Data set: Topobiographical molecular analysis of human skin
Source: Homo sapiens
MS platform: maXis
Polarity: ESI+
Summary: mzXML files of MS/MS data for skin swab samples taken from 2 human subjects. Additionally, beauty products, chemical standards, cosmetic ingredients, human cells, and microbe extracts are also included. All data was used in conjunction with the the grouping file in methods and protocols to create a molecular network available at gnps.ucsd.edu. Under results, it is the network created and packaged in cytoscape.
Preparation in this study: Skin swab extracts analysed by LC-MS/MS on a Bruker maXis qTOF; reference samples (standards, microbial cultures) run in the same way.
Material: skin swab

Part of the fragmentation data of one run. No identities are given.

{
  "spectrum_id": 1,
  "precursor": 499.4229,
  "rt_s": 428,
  "peaks": [[133.087, 0.16], [177.111, 0.08], [261.111, 0.06], [285.280, 0.06], [329.300, 0.05], [393.253, 0.05], [395.223, 0.08], [490.857, 1.00], [491.360, 0.61], [491.858, 0.16], [492.361, 0.07], [493.334, 0.32], [493.836, 0.19], [494.332, 0.07]]
}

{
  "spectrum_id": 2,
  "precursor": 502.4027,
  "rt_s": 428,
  "peaks": [[133.086, 0.49], [377.213, 0.15], [392.750, 0.10], [393.248, 0.12], [490.859, 0.55], [491.358, 0.80], [491.859, 0.33], [492.354, 0.12], [493.337, 0.63], [493.836, 0.41], [494.335, 0.15], [499.371, 1.00], [499.871, 0.91], [500.375, 0.31]]
}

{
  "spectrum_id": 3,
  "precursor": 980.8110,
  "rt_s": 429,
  "peaks": [[121.102, 0.56], [133.091, 0.53], [308.950, 0.53], [386.390, 0.93], [408.223, 0.51], [533.299, 0.53], [604.290, 0.51], [820.705, 0.53], [911.579, 0.56], [945.691, 0.53], [963.681, 1.00], [964.684, 0.71], [977.582, 0.73], [977.658, 0.98]]
}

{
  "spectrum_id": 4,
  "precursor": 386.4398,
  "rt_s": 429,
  "peaks": [[95.087, 0.18], [107.072, 0.23], [115.052, 0.10], [123.118, 0.10], [133.083, 0.09], [250.156, 0.15], [326.344, 0.09], [343.680, 0.11], [350.377, 0.17], [352.382, 0.11], [368.387, 1.00], [369.391, 0.45], [371.311, 0.10], [383.248, 0.09]]
}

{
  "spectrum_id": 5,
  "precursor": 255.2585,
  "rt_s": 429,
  "peaks": [[97.099, 0.20], [109.101, 0.33], [121.101, 0.37], [125.096, 0.38], [135.117, 0.54], [139.112, 0.51], [149.133, 0.56], [153.126, 0.24], [163.076, 0.27], [163.148, 0.46], [219.212, 1.00], [220.214, 0.27], [237.221, 0.72], [238.224, 0.25]]
}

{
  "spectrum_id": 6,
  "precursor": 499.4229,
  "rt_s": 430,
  "peaks": [[142.085, 0.15], [154.080, 0.13], [384.231, 0.13], [392.748, 0.15], [395.227, 0.15], [482.384, 1.00], [483.385, 0.46], [490.857, 0.83], [491.363, 0.32], [491.864, 0.22], [493.329, 0.43], [493.842, 0.21], [496.417, 0.13], [497.357, 0.23]]
}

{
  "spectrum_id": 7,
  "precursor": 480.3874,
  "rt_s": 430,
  "peaks": [[133.085, 0.25], [177.116, 0.17], [289.164, 0.17], [363.223, 0.14], [468.844, 0.77], [469.346, 0.59], [469.844, 0.14], [470.351, 0.14], [471.323, 1.00], [471.824, 0.42], [472.328, 0.20], [477.358, 0.46], [477.857, 0.62], [478.361, 0.33]]
}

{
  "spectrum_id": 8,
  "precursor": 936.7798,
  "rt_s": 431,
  "peaks": [[115.060, 0.91], [131.083, 1.00], [427.265, 0.85], [533.299, 0.82], [684.057, 0.82], [718.831, 0.76], [737.351, 1.00], [853.581, 0.88], [915.648, 0.79], [917.622, 0.94], [919.670, 0.97], [919.691, 0.88], [934.538, 0.91], [934.586, 0.88]]
}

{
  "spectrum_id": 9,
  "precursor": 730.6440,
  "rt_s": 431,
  "peaks": [[115.111, 0.29], [173.153, 1.00], [231.195, 0.43], [232.205, 0.23], [233.169, 0.20], [289.239, 0.42], [291.216, 0.24], [311.173, 0.17], [347.289, 0.37], [434.069, 0.25], [457.280, 0.17], [713.543, 0.38], [714.550, 0.34], [729.082, 0.19]]
}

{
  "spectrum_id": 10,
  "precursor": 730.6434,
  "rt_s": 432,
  "peaks": [[173.153, 1.00], [191.164, 0.16], [231.197, 0.40], [232.199, 0.26], [233.172, 0.15], [289.238, 0.48], [347.277, 0.15], [347.317, 0.15], [349.269, 0.23], [405.319, 0.18], [463.359, 0.17], [491.358, 0.18], [713.539, 0.29], [715.540, 0.15]]
}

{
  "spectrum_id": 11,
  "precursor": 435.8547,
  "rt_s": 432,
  "peaks": [[210.111, 0.16], [317.189, 0.13], [318.198, 0.13], [329.186, 0.32], [329.691, 0.13], [331.240, 0.12], [381.317, 0.14], [418.336, 0.12], [424.816, 0.53], [425.318, 0.20], [427.296, 1.00], [427.797, 0.22], [428.299, 0.15], [433.329, 0.23]]
}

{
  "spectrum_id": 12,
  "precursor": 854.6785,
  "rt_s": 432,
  "peaks": [[135.095, 0.16], [142.935, 0.14], [177.109, 0.14], [282.057, 0.24], [299.063, 0.34], [365.130, 0.25], [383.182, 0.15], [488.296, 0.27], [505.993, 0.16], [772.045, 0.16], [850.638, 1.00], [851.639, 0.61], [852.534, 0.15], [852.646, 0.39]]
}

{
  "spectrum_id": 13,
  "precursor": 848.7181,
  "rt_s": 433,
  "peaks": [[119.092, 0.25], [187.150, 0.36], [197.061, 0.25], [275.049, 0.25], [293.179, 0.35], [311.191, 0.37], [395.366, 0.29], [521.340, 0.26], [549.443, 0.29], [593.491, 0.26], [831.605, 1.00], [832.621, 0.62], [833.614, 0.41], [846.656, 0.33]]
}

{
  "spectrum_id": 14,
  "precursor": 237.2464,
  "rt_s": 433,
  "peaks": [[105.032, 0.18], [107.085, 0.14], [121.101, 0.19], [123.115, 0.15], [125.096, 0.15], [135.117, 0.29], [136.121, 0.15], [137.132, 0.17], [149.134, 0.20], [163.075, 0.18], [163.149, 0.18], [177.163, 0.11], [219.209, 1.00], [220.212, 0.12]]
}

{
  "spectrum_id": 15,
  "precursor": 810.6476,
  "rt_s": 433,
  "peaks": [[125.098, 0.18], [160.121, 0.15], [307.263, 0.18], [337.109, 0.12], [353.261, 0.23], [465.337, 0.12], [483.357, 0.16], [513.264, 0.12], [672.375, 0.12], [789.588, 0.27], [803.604, 0.11], [806.610, 1.00], [807.502, 0.13], [807.617, 0.54]]
}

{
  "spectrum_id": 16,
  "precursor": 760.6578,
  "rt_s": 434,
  "peaks": [[117.092, 0.08], [131.068, 0.08], [133.085, 0.22], [177.112, 0.13], [219.122, 0.09], [221.139, 0.22], [265.163, 0.09], [285.280, 0.19], [309.191, 0.08], [329.305, 0.18], [483.344, 0.07], [547.335, 0.09], [743.551, 1.00], [744.553, 0.41]]
}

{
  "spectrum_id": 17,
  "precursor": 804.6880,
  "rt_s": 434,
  "peaks": [[133.089, 0.58], [285.283, 0.41], [293.180, 0.61], [309.183, 0.30], [311.188, 0.25], [312.190, 0.25], [337.110, 0.31], [397.235, 0.37], [548.420, 0.29], [549.399, 0.26], [787.573, 1.00], [788.586, 0.68], [801.513, 0.32], [802.524, 0.25]]
}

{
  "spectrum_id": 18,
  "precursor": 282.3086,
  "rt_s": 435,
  "peaks": [[97.099, 0.21], [100.075, 0.19], [109.100, 0.28], [111.081, 0.31], [111.118, 0.27], [125.129, 0.26], [128.104, 0.19], [135.116, 0.19], [163.147, 0.25], [243.230, 0.86], [247.240, 1.00], [248.240, 0.27], [261.238, 0.20], [265.250, 0.72]]
}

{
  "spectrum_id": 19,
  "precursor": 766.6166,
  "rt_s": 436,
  "peaks": [[107.088, 0.57], [133.099, 0.57], [299.064, 0.80], [323.220, 0.55], [365.133, 0.80], [411.246, 0.68], [421.233, 0.55], [443.277, 0.77], [449.294, 1.00], [471.237, 0.57], [549.388, 0.57], [711.350, 0.55], [762.590, 0.64], [763.591, 0.91]]
}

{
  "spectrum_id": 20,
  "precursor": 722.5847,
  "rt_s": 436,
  "peaks": [[214.150, 0.28], [232.203, 0.28], [269.720, 0.31], [271.194, 0.35], [283.254, 0.27], [328.222, 0.30], [337.092, 0.40], [417.007, 0.27], [483.219, 0.34], [523.290, 0.28], [718.553, 0.42], [719.473, 0.32], [719.566, 1.00], [720.469, 0.32]]
}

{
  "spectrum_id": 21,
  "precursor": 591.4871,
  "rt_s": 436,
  "peaks": [[105.071, 0.05], [109.101, 0.05], [131.084, 0.04], [133.099, 0.11], [135.117, 0.04], [369.306, 0.05], [393.350, 0.06], [411.361, 1.00], [412.366, 0.33], [413.369, 0.06], [427.341, 0.04], [429.377, 0.14], [430.374, 0.04], [588.481, 0.04]]
}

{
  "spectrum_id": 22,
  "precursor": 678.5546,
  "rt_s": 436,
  "peaks": [[105.075, 0.03], [128.152, 0.05], [134.087, 0.03], [337.103, 0.41], [338.103, 0.06], [365.136, 1.00], [366.137, 0.16], [369.065, 0.04], [471.230, 0.06], [545.374, 0.03], [657.516, 0.04], [658.510, 0.04], [674.533, 0.05], [675.532, 0.20]]
}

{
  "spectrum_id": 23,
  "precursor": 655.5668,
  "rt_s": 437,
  "peaks": [[117.092, 0.22], [133.085, 0.55], [161.118, 0.22], [177.112, 1.00], [221.138, 0.56], [265.166, 0.51], [285.278, 0.69], [329.304, 0.57], [330.308, 0.34], [337.103, 0.43], [338.102, 0.28], [339.108, 0.23], [353.224, 0.26], [459.274, 0.38]]
}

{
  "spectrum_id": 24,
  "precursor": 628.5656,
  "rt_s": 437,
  "peaks": [[133.086, 0.24], [177.112, 0.17], [221.139, 0.08], [241.253, 0.08], [265.164, 0.09], [285.278, 0.14], [286.278, 0.06], [329.304, 0.12], [353.214, 0.04], [415.251, 0.15], [523.417, 0.04], [611.474, 1.00], [612.475, 0.46], [613.480, 0.14]]
}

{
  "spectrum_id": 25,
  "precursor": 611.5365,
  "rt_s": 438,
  "peaks": [[117.090, 0.30], [133.085, 0.82], [139.150, 0.21], [177.113, 0.64], [197.224, 0.31], [221.137, 0.68], [265.163, 0.21], [269.250, 0.38], [285.276, 1.00], [309.190, 0.28], [329.303, 0.61], [330.315, 0.21], [415.252, 0.31], [479.396, 0.25]]
}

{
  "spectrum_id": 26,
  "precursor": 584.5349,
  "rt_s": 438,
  "peaks": [[133.086, 0.11], [177.113, 0.07], [221.139, 0.07], [241.253, 0.03], [265.166, 0.06], [285.278, 0.14], [309.196, 0.03], [327.199, 0.03], [329.304, 0.16], [371.227, 0.19], [372.228, 0.04], [567.446, 1.00], [568.451, 0.30], [569.457, 0.12]]
}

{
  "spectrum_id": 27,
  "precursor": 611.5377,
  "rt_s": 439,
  "peaks": [[117.093, 0.20], [133.085, 0.92], [161.116, 0.25], [177.111, 1.00], [221.137, 0.54], [281.250, 0.20], [285.276, 0.54], [286.278, 0.20], [309.190, 0.26], [329.302, 0.23], [337.106, 0.20], [371.223, 0.20], [415.251, 0.20], [567.446, 0.22]]
}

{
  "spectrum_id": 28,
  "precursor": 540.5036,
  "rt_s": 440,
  "peaks": [[133.085, 0.13], [177.111, 0.13], [221.139, 0.07], [285.278, 0.11], [309.190, 0.04], [327.201, 0.22], [328.203, 0.04], [329.306, 0.13], [479.390, 0.03], [523.419, 1.00], [524.424, 0.34], [525.426, 0.05]]
}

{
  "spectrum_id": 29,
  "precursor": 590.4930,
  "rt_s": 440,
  "peaks": [[109.064, 0.34], [149.084, 0.37], [153.090, 0.33], [192.111, 0.33], [233.079, 1.00], [281.193, 0.33], [355.221, 0.33], [395.372, 0.34], [406.762, 0.34], [416.727, 0.36], [587.402, 0.41], [587.477, 0.84], [588.497, 0.40], [588.548, 0.37]]
}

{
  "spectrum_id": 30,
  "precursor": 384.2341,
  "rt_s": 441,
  "peaks": [[93.066, 0.30], [206.197, 0.32], [222.137, 0.31], [228.077, 0.35], [243.152, 0.44], [252.087, 0.49], [263.083, 0.35], [272.066, 1.00], [273.075, 0.34], [280.037, 0.34], [299.152, 0.31], [320.192, 0.49], [355.206, 0.37], [368.383, 0.51]]
}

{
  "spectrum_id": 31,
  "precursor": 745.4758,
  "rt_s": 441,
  "peaks": [[129.070, 0.07], [209.117, 0.08], [214.161, 0.09], [215.152, 0.09], [276.151, 0.09], [312.746, 0.08], [328.189, 0.08], [337.107, 0.11], [384.194, 1.00], [385.197, 0.21], [386.208, 0.10], [455.377, 0.08], [515.274, 0.08], [743.462, 0.12]]
}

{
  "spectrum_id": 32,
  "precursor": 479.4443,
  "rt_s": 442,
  "peaks": [[111.116, 0.21], [133.086, 0.96], [135.116, 0.15], [177.112, 0.49], [195.123, 0.16], [221.140, 0.32], [241.249, 0.16], [265.156, 0.16], [269.250, 0.22], [283.174, 1.00], [284.176, 0.14], [285.284, 0.49], [329.304, 0.31], [391.342, 0.17]]
}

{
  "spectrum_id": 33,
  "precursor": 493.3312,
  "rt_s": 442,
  "peaks": [[133.085, 0.11], [177.111, 0.13], [221.138, 0.05], [283.174, 0.17], [285.278, 0.08], [329.306, 0.05], [391.340, 0.03], [413.322, 0.23], [414.325, 0.05], [479.394, 1.00], [480.396, 0.10]]
}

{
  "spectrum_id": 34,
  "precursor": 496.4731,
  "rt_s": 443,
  "peaks": [[133.086, 0.19], [177.112, 0.07], [197.227, 0.05], [221.136, 0.03], [283.175, 0.20], [284.175, 0.06], [285.277, 0.14], [329.306, 0.04], [413.324, 0.09], [414.325, 0.06], [479.394, 1.00], [480.396, 0.22], [481.401, 0.10]]
}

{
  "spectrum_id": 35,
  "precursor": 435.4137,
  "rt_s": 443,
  "peaks": [[133.086, 0.51], [151.099, 0.15], [177.110, 0.42], [187.151, 0.16], [191.107, 0.27], [195.123, 0.37], [197.226, 0.27], [239.149, 1.00], [240.152, 0.15], [247.160, 0.20], [270.197, 0.12], [285.278, 0.39], [391.345, 0.14], [433.258, 0.16]]
}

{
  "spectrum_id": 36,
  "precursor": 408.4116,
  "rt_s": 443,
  "peaks": [[133.086, 0.12], [177.111, 0.07], [195.123, 0.44], [196.125, 0.04], [197.227, 0.05], [241.253, 0.03], [285.279, 0.04], [286.280, 0.03], [329.305, 0.03], [391.342, 1.00], [392.345, 0.27], [393.347, 0.08]]
}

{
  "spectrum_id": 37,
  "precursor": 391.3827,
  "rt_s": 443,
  "peaks": [[113.135, 0.11], [120.044, 0.09], [127.159, 0.10], [131.067, 0.10], [133.086, 0.65], [134.088, 0.17], [141.161, 0.15], [151.098, 0.21], [177.112, 0.43], [195.122, 1.00], [196.128, 0.16], [241.253, 0.11], [285.281, 0.16], [295.258, 0.10]]
}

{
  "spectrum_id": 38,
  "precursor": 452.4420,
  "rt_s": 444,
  "peaks": [[97.100, 0.04], [105.077, 0.04], [133.087, 0.18], [176.063, 0.03], [177.113, 0.06], [221.145, 0.04], [239.149, 0.29], [241.252, 0.07], [285.275, 0.07], [329.311, 0.05], [435.368, 1.00], [436.374, 0.25], [436.483, 0.04], [437.372, 0.10]]
}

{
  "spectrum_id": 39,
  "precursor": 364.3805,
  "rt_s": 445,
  "peaks": [[127.149, 0.04], [133.086, 0.24], [141.163, 0.05], [151.097, 1.00], [152.099, 0.08], [155.000, 0.05], [243.098, 0.03], [285.277, 0.07], [347.314, 0.46], [348.320, 0.10]]
}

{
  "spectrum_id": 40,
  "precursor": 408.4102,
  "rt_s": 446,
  "peaks": [[133.085, 0.18], [139.092, 0.08], [139.111, 0.08], [143.000, 0.07], [151.097, 0.08], [177.116, 0.11], [178.164, 0.07], [195.121, 0.46], [241.259, 0.12], [285.273, 0.11], [386.274, 0.07], [391.340, 1.00], [392.343, 0.40], [405.488, 0.07]]
}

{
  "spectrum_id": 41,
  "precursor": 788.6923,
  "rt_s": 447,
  "peaks": [[115.111, 0.28], [117.091, 0.24], [173.153, 1.00], [175.133, 0.10], [231.196, 0.47], [232.203, 0.14], [233.175, 0.22], [251.182, 0.13], [273.222, 0.11], [289.235, 0.46], [310.244, 0.11], [351.230, 0.11], [771.583, 0.37], [772.584, 0.23]]
}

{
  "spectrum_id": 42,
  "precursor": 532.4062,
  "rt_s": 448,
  "peaks": [[119.087, 0.10], [121.096, 0.05], [133.086, 0.07], [177.112, 0.06], [239.151, 0.20], [268.164, 0.06], [294.176, 0.05], [313.214, 0.05], [321.238, 0.08], [435.369, 1.00], [436.372, 0.25], [437.375, 0.09], [452.394, 0.44], [453.400, 0.11]]
}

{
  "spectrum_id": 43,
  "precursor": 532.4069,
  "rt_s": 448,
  "peaks": [[133.086, 0.11], [284.158, 0.04], [285.279, 0.06], [313.278, 0.06], [353.207, 0.04], [435.367, 1.00], [436.371, 0.30], [452.392, 0.41], [453.402, 0.16], [457.371, 0.06], [497.384, 0.05], [513.366, 0.06], [529.284, 0.05], [530.357, 0.05]]
}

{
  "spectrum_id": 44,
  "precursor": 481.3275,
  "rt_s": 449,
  "peaks": [[121.081, 0.46], [129.052, 0.44], [138.095, 0.57], [175.151, 0.48], [176.066, 0.48], [193.115, 0.44], [262.165, 0.52], [276.161, 0.50], [284.192, 0.46], [285.255, 0.44], [354.666, 0.44], [453.169, 0.50], [466.384, 1.00], [479.338, 0.52]]
}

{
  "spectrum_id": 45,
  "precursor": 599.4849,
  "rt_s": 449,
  "peaks": [[121.101, 0.22], [141.118, 0.32], [165.126, 0.22], [178.111, 0.23], [261.102, 0.30], [309.276, 0.85], [310.281, 0.25], [319.193, 0.51], [337.206, 0.84], [365.136, 1.00], [383.746, 0.26], [590.915, 0.32], [597.288, 0.31], [597.393, 0.24]]
}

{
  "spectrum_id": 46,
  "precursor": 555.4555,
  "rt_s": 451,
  "peaks": [[121.106, 0.10], [133.084, 0.20], [177.110, 0.08], [309.278, 1.00], [310.281, 0.48], [337.106, 0.11], [349.185, 0.09], [479.397, 0.37], [546.882, 0.23], [547.376, 0.16], [549.368, 0.08], [549.859, 0.07], [553.259, 0.11], [553.371, 0.14]]
}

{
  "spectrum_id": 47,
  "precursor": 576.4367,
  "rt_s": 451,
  "peaks": [[133.087, 0.11], [283.173, 0.12], [309.275, 0.30], [310.282, 0.22], [313.270, 0.12], [317.159, 0.12], [337.106, 0.42], [365.132, 0.19], [479.393, 0.69], [480.398, 0.34], [496.420, 1.00], [497.421, 0.37], [498.425, 0.13], [501.377, 0.15]]
}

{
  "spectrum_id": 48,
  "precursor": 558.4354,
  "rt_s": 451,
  "peaks": [[133.088, 0.24], [233.074, 0.20], [283.158, 0.32], [301.142, 0.29], [309.279, 1.00], [310.281, 0.32], [479.396, 0.91], [480.402, 0.24], [543.495, 0.18], [547.383, 0.20], [549.862, 0.24], [555.397, 0.78], [555.899, 0.53], [556.398, 0.28]]
}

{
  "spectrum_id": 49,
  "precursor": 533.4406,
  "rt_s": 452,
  "peaks": [[111.117, 0.09], [133.088, 0.07], [177.113, 0.10], [309.279, 1.00], [310.284, 0.30], [311.294, 0.09], [524.873, 0.36], [525.369, 0.29], [525.874, 0.07], [526.367, 0.09], [527.346, 0.25], [527.857, 0.09], [531.325, 0.12], [531.364, 0.18]]
}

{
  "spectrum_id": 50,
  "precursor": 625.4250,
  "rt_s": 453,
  "peaks": [[105.069, 0.03], [152.981, 0.03], [277.216, 0.04], [544.412, 0.03], [545.403, 1.00], [545.500, 0.03], [546.403, 0.34], [546.497, 0.03], [547.408, 0.11], [623.403, 0.04]]
}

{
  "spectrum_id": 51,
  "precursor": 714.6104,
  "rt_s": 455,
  "peaks": [[149.099, 0.24], [191.178, 0.14], [283.264, 1.00], [284.269, 0.16], [353.723, 0.15], [365.132, 0.16], [477.286, 0.15], [591.881, 0.14], [633.448, 0.40], [634.458, 0.37], [697.455, 0.16], [697.505, 0.34], [711.479, 0.36], [711.524, 0.19]]
}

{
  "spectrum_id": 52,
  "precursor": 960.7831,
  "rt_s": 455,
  "peaks": [[107.086, 0.08], [117.069, 0.08], [133.087, 0.14], [211.065, 0.08], [227.024, 0.08], [309.278, 1.00], [310.282, 0.27], [352.211, 0.10], [365.662, 0.08], [399.087, 0.09], [461.255, 0.09], [638.270, 0.08], [679.431, 0.08], [943.660, 0.11]]
}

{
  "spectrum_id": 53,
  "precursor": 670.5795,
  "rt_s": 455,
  "peaks": [[112.087, 0.05], [187.145, 0.05], [232.133, 0.06], [283.262, 1.00], [284.266, 0.24], [287.159, 0.07], [347.259, 0.10], [348.257, 0.10], [589.429, 0.94], [590.432, 0.35], [591.439, 0.09], [653.480, 0.21], [667.452, 0.07], [668.493, 0.06]]
}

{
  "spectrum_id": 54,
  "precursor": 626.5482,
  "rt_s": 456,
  "peaks": [[120.044, 0.05], [133.085, 0.10], [195.147, 0.05], [221.140, 0.06], [277.180, 0.06], [283.262, 1.00], [284.267, 0.13], [331.171, 0.05], [431.327, 0.04], [439.341, 0.06], [584.258, 0.04], [609.458, 0.22], [610.459, 0.12], [611.462, 0.06]]
}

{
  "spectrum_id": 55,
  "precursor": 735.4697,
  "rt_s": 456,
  "peaks": [[365.138, 0.13], [391.274, 0.15], [543.369, 0.11], [571.417, 0.14], [615.443, 1.00], [616.448, 0.33], [617.461, 0.10], [634.458, 0.18], [635.458, 0.28], [637.490, 0.13], [655.438, 0.09], [655.497, 0.13], [732.486, 0.11], [733.582, 0.10]]
}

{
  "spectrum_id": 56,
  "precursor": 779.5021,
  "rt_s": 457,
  "peaks": [[155.086, 0.14], [245.134, 0.14], [295.231, 0.13], [393.208, 0.13], [397.199, 0.16], [465.314, 0.20], [473.242, 0.23], [616.453, 0.18], [659.476, 1.00], [660.464, 0.15], [660.590, 0.14], [678.484, 0.48], [679.480, 0.14], [680.499, 0.14]]
}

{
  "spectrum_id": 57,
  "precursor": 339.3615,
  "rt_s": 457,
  "peaks": [[115.079, 0.06], [121.101, 0.05], [135.114, 0.06], [139.111, 0.09], [163.076, 0.05], [177.166, 0.05], [181.158, 0.06], [195.176, 0.05], [209.189, 0.09], [233.229, 0.06], [303.303, 0.17], [304.308, 0.05], [321.315, 0.17], [337.105, 1.00]]
}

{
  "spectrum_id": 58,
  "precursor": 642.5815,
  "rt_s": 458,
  "peaks": [[107.087, 0.18], [113.060, 0.33], [135.104, 0.16], [177.117, 0.27], [191.186, 0.18], [249.157, 0.22], [334.156, 0.19], [348.177, 0.18], [365.142, 0.30], [415.256, 0.24], [524.832, 0.18], [625.444, 0.39], [625.491, 1.00], [626.491, 0.48]]
}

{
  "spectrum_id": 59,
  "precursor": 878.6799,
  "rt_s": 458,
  "peaks": [[125.131, 0.33], [145.100, 0.37], [360.178, 0.37], [365.137, 1.00], [397.274, 0.37], [430.304, 0.35], [595.316, 0.53], [710.708, 0.36], [808.497, 0.35], [857.581, 0.37], [874.629, 0.57], [875.583, 0.72], [876.541, 0.56], [876.663, 0.46]]
}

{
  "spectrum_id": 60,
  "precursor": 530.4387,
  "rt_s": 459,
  "peaks": [[131.086, 0.15], [191.181, 0.27], [203.181, 0.14], [213.165, 0.18], [217.193, 0.27], [245.137, 0.20], [325.276, 0.20], [435.327, 0.23], [436.337, 0.18], [453.335, 1.00], [454.337, 0.43], [495.348, 0.21], [513.356, 0.42], [514.366, 0.17]]
}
